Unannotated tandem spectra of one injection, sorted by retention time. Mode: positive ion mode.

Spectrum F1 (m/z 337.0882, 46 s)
strong (>30%): 321.1190 264.0704 303.3045 213.2030 291.1256 142.0641 189.1158 200.9790 257.2496 335.2185 207.9781 239.2285

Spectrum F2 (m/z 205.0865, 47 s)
strong (>30%): 188.0685
medium (5-30%): 146.0580 115.0533 189.0719 130.0645 163.9385 118.0631 147.0590 132.0779 117.0562 116.0604 159.0893 144.0800
weak (<5%): 143.0700

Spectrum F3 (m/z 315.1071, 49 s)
strong (>30%): 177.0893 149.0575 105.0317 178.0907
medium (5-30%): 106.0330 107.0879 229.0241 105.0669 150.0626 227.0861 183.0893 279.2306 96.0536 155.1162

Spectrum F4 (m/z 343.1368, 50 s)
strong (>30%): 163.0739
medium (5-30%): 105.0319 164.0778 165.0793
weak (<5%): 133.1033 225.1399 283.0051 331.2332 189.0254 285.0815 325.0675 287.1093 303.0293 106.0352

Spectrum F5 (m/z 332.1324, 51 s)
strong (>30%): 149.0588
medium (5-30%): 105.0325 150.0606
weak (<5%): 151.0624 215.0531 312.1547 132.0822 294.1897 194.0883 127.1480 152.0634 203.0246 146.8622 249.1885

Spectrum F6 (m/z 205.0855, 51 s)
strong (>30%): 188.0687
medium (5-30%): 146.0589 118.0637 115.0532 143.0723 132.0822 144.0782 142.0640 163.9369 159.0892 197.0857 149.0580 114.9695 151.0770

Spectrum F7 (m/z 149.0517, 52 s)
strong (>30%): 105.0321
medium (5-30%): 105.0668 147.0621 147.1224

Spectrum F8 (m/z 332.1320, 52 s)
strong (>30%): 149.0582 105.0317
medium (5-30%): 150.0623 106.0351
weak (<5%): 151.0647 188.0698 199.0610 169.0158 134.9999 139.0774 247.0088 316.1252 277.1777 295.1246

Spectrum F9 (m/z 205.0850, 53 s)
strong (>30%): 188.0686 146.0588
medium (5-30%): 115.0540 117.0551 116.0568 144.0785 132.0821 118.0647 147.0625 143.0711 181.9503 189.0748 170.0630 186.9391

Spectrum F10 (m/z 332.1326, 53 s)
strong (>30%): 149.0585
medium (5-30%): 150.0626 105.0320
weak (<5%): 106.0367 210.1800 236.0898 299.0176 259.0574 174.0255 259.1566 155.0791 290.1661 326.0468 123.0433

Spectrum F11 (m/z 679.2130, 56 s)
strong (>30%): 365.1329 337.1020
medium (5-30%): 366.1362 338.1095 337.1538 339.1031 367.1476 150.0549 164.0795 347.1824 377.2576 261.1133 425.2371 233.0873

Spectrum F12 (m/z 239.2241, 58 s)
strong (>30%): 163.0726 105.0327
medium (5-30%): 106.0391 164.0796 121.0624 122.0639 132.0776 146.0705 160.9847 123.0423 153.0161 233.0629 105.0566 178.0878

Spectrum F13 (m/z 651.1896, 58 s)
strong (>30%): 337.1021
medium (5-30%): 338.1068 105.0301 454.1445 296.9891 481.1549 392.2869 188.0671 337.2246 353.0713 148.0451 365.1332 370.2009 261.1029

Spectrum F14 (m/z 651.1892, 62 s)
strong (>30%): 337.1020
medium (5-30%): 338.1065 339.1105 340.1098 333.1064 353.0729 446.0209 641.9922 307.1128 410.0942 149.0575 306.9003 413.2608 605.9604

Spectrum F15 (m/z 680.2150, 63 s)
strong (>30%): 365.1320 337.1030
medium (5-30%): 366.1367 338.1046 159.9798 186.9346 470.9955 261.1125 363.2602 366.8537

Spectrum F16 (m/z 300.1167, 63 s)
strong (>30%): 257.2447 177.0896
medium (5-30%): 105.0321 285.2775 275.2586 111.1164 163.0682 258.2460 239.2350 205.1775 111.0787 120.0841 219.2366 165.1661

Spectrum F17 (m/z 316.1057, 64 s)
strong (>30%): 149.0577 177.0895 105.0319
medium (5-30%): 178.0941 150.0607 151.0648 177.1261 231.0489 252.9182 273.9238

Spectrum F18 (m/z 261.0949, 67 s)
strong (>30%): 132.0991 243.2317 143.1014 243.1225 130.0496 173.0485 201.1112 207.1453 99.0441 155.0345 167.1471 113.0592 139.0704 221.0301

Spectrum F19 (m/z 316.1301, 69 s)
strong (>30%): 149.0581 177.0893 105.0321
medium (5-30%): 150.0627 178.0916 177.0383 107.0365 229.0107 280.1517 256.9052 291.1729 223.1605 237.2245 255.2317

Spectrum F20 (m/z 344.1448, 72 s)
strong (>30%): 163.0733 105.0315
medium (5-30%): 164.0760 106.0346 183.0966 295.0190
weak (<5%): 218.0872 322.6739 267.1581 300.0981 317.0311 113.0571 185.0831 332.2255

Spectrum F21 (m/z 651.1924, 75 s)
strong (>30%): 337.1010 338.1034
medium (5-30%): 532.9905 381.0865 132.9634 163.0827 233.0721 339.1084 206.0043 335.8829 354.0808 366.1345 200.0329 324.1113

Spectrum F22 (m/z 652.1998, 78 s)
strong (>30%): 337.1013
medium (5-30%): 338.1049 365.1320 339.1099 105.0323 457.0094 479.1340 595.2711 445.9416 341.1119 354.0810 537.1528 257.9963 309.1758

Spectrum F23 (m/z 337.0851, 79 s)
strong (>30%): 188.0237 275.2496 335.2256 188.8506 238.0583 233.1482 257.2498 100.0737 276.2521 296.1266 223.1042 131.0837 135.1156 149.1285

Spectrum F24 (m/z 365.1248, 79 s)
strong (>30%): 285.2764 164.0830 149.0300 233.0723 243.0956 244.0962 319.1552 335.1310 189.0392 203.0757 230.9464 348.1910

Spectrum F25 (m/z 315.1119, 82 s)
strong (>30%): 149.0583 177.0900
medium (5-30%): 105.0324 150.0628 178.0908 222.1578 179.0949 273.8844 277.9862 299.0967
weak (<5%): 193.0843 236.9673 91.0467 247.0777

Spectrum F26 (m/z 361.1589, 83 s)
strong (>30%): 163.0735
medium (5-30%): 105.0324 164.0763
weak (<5%): 106.0352 215.0997 149.0216 163.1563 331.2115 319.6737 322.1062 321.1117 163.0421 177.0906 328.6727

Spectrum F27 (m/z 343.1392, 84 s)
strong (>30%): 163.0736 105.0315
medium (5-30%): 164.0780 183.0987 301.1252
weak (<5%): 262.0515 319.0590 205.0750 259.1501 211.1206 321.8029 152.0561 183.9646 281.0707

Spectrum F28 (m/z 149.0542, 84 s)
strong (>30%): 149.0576 105.0322
medium (5-30%): 105.0661
weak (<5%): 106.0375 118.9864 121.0293 104.9487 117.0878 132.0013

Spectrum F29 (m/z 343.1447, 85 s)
strong (>30%): 163.0741 105.0316
medium (5-30%): 164.0779 106.0341 215.0618 134.9838 164.1126
weak (<5%): 185.0746 301.7155 326.1257 165.0895 171.0939 285.0613 269.1668

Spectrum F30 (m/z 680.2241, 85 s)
strong (>30%): 365.1352 337.1009
medium (5-30%): 338.1032 366.1399 261.1041 339.1023 395.1313 103.9997 179.0004 401.0974 384.0963 429.0791
weak (<5%): 315.1187 382.1194

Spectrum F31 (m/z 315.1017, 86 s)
strong (>30%): 177.0892 149.0580
medium (5-30%): 105.0319 150.0610 178.0946 237.1602 246.9964 183.1108 251.2327 186.1282 172.1214 223.0565 297.8807
weak (<5%): 152.0292

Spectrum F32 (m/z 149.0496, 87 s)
strong (>30%): 105.0329
medium (5-30%): 106.0360 113.9615 127.0427 122.0529 147.0405 118.0414 147.1201

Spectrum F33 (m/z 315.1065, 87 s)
strong (>30%): 177.0892 149.0577 105.0320
medium (5-30%): 106.0391 150.0611 203.1776 217.0813 166.0079 182.0389 157.1309 216.1215 178.0903 133.0872 203.0841

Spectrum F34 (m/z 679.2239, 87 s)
strong (>30%): 365.1319 366.1376 337.1052
medium (5-30%): 338.1089 538.2543 311.0556 548.2589 659.4741 151.0648 237.0714 247.9754 317.1124 383.1540 446.8612

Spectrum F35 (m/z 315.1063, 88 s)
strong (>30%): 149.0582 177.0893
medium (5-30%): 105.0323 150.0608 106.0360 178.0931
weak (<5%): 151.0624 179.0949 263.0760 205.0608 313.1737 253.1397 259.0190 272.2658

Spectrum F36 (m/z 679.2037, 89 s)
strong (>30%): 365.1342 337.1018 366.1362
medium (5-30%): 338.1050 105.0364 364.9184 165.0002 338.0526 412.1223 597.4364 156.0736 106.0392 210.0187 214.8696

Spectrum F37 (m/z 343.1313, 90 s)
strong (>30%): 163.0731
medium (5-30%): 105.0319 164.0753 106.0358
weak (<5%): 341.2734 323.0691 323.1599 341.1559 231.1700 136.0784 106.0822 182.0364 319.1659 322.8634

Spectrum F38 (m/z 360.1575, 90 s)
strong (>30%): 163.0733 105.0323
medium (5-30%): 164.0767 321.1121
weak (<5%): 251.1572 295.0362 331.2117 313.1246 160.9899 162.9914 277.8836 294.0467 178.0933 197.0133

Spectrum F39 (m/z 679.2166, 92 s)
strong (>30%): 365.1352 337.1038 366.1393
medium (5-30%): 338.1052 233.0814 660.4655 299.1347 331.2154 339.1136 488.3078 478.1249 163.0701 177.0918 367.1304

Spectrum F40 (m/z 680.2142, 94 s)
strong (>30%): 365.1330 337.1032
medium (5-30%): 338.1035 366.1366 367.1346 511.4022 409.1569 464.0018 381.1370 382.1196 505.5919 637.3615 368.2756 369.3524

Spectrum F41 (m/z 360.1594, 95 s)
strong (>30%): 163.0743
medium (5-30%): 105.0323 164.0759
weak (<5%): 316.0938 274.0886 217.1956 339.6813 165.0797 336.1071 106.0369 162.9432 250.0839 269.1833 135.0394

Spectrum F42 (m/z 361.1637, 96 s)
strong (>30%): 163.0740
medium (5-30%): 105.0317 164.0769
weak (<5%): 188.1519 141.1651 309.2073 106.0351 160.0001 163.0118 177.0839 234.0629 295.1559 341.1690 319.0701

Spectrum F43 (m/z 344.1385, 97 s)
strong (>30%): 163.0738 105.0328
medium (5-30%): 164.0744 185.0795 106.0376 157.0763 192.8994 111.0914 165.0846 181.0533 107.0477 167.1422
weak (<5%): 297.8742 139.0401

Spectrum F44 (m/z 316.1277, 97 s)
strong (>30%): 149.0586 177.0888 105.0324
medium (5-30%): 150.0622 178.0899 106.0341 299.1039 123.0435 233.0754 300.1604 142.0926 201.1256 181.0828 214.0021

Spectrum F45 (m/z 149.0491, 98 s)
strong (>30%): 105.0324
medium (5-30%): 113.9622 121.0265 135.9976 114.9657 126.0142 144.8885 106.0341 87.9659 140.0312 131.9981 147.0424

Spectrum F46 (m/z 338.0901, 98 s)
strong (>30%): 105.0324 239.2356 257.2431 203.1382 192.1767 297.0731 233.2151 319.2762 206.0131 294.1492
medium (5-30%): 161.0934 233.0755 218.0874 221.0839

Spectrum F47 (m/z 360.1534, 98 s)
strong (>30%): 163.0735
medium (5-30%): 105.0317 164.0790 321.1064
weak (<5%): 106.0312 313.1976 275.1002 219.9942 331.2142 155.8999 295.1923 312.0105 123.0523 145.0441

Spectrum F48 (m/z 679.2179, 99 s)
strong (>30%): 365.1336 337.1026
medium (5-30%): 366.1400 338.1009 367.1324 105.0344 465.0822 644.3784 532.9224 443.2967 261.1086 315.1687 349.1082 545.1265

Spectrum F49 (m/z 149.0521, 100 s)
strong (>30%): 105.0326
medium (5-30%): 132.0026 139.0119 111.0264 131.0310 106.0355 132.9887 121.0228 128.0127 107.0427 116.0553 138.0595 113.9657

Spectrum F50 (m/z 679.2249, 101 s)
strong (>30%): 365.1343 337.1037
medium (5-30%): 366.1373 338.1051 367.1376 339.1062 105.0355 536.0704 203.9578 293.1746 500.9090 542.1917 341.9826 368.1495

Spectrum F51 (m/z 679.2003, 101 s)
strong (>30%): 365.1351 337.1057
medium (5-30%): 366.1416 338.1061 365.0836 539.3896 199.0023 224.0464 381.1176 383.1151 494.1019 149.0629 380.1323 398.2358

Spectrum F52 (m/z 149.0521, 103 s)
strong (>30%): 105.0324
medium (5-30%): 107.0839 132.0001 145.0178 93.0707 95.9894 128.9864 113.9633

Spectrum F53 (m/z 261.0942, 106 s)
strong (>30%): 243.2270 219.0132 259.1644 159.1286 143.1111 209.0259 227.1252 243.1261 245.0601 239.0378 259.0907 113.0572 207.1389 259.2464

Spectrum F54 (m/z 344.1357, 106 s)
strong (>30%): 163.0735 105.0326
medium (5-30%): 164.0758 107.0369 106.0378 165.0735 153.0532 342.1776 157.0214 197.0607 226.0837 239.1485 300.2154 147.0792

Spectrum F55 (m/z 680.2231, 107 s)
strong (>30%): 365.1344 337.1032 366.1357
medium (5-30%): 338.1081 367.1379 199.0697 674.0079 375.3489 562.0265 625.7803 198.0444 337.1723 642.1996 623.2612

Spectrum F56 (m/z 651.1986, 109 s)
strong (>30%): 337.1026
medium (5-30%): 338.1050 365.1310 316.1397 635.9470
weak (<5%): 150.0598 261.0324 307.1096 365.0892 229.8328 285.1017 296.2224 329.1741 339.1079

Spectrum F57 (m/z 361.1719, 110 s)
strong (>30%): 163.0731 105.0314
medium (5-30%): 164.0767 321.1087 106.0387
weak (<5%): 303.7324 331.2117 178.0933 229.1491 263.0826 275.7169 283.0878 111.1123 199.0809

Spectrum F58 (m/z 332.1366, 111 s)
strong (>30%): 149.0584
medium (5-30%): 105.0315 150.0615 167.0675
weak (<5%): 227.0659 94.0359 315.1294 149.1163 261.1833 267.0541 273.0526 316.1184 85.9063 151.0307

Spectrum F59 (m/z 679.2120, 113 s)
strong (>30%): 365.1338 337.1019 366.1348
medium (5-30%): 367.1355 338.1047 463.2615 675.2990 157.0787 149.0533 315.1226 368.1470 155.0842 224.0347 336.1072

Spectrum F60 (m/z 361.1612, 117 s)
strong (>30%): 163.0731 105.0324
medium (5-30%): 106.0371 164.0760
weak (<5%): 145.1038 185.0827 241.0923 345.1749 149.0580 205.0808 209.0488 292.0623 320.0649 327.1031

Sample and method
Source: Homo sapiens
MS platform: maXis
Material: skin swab
Title: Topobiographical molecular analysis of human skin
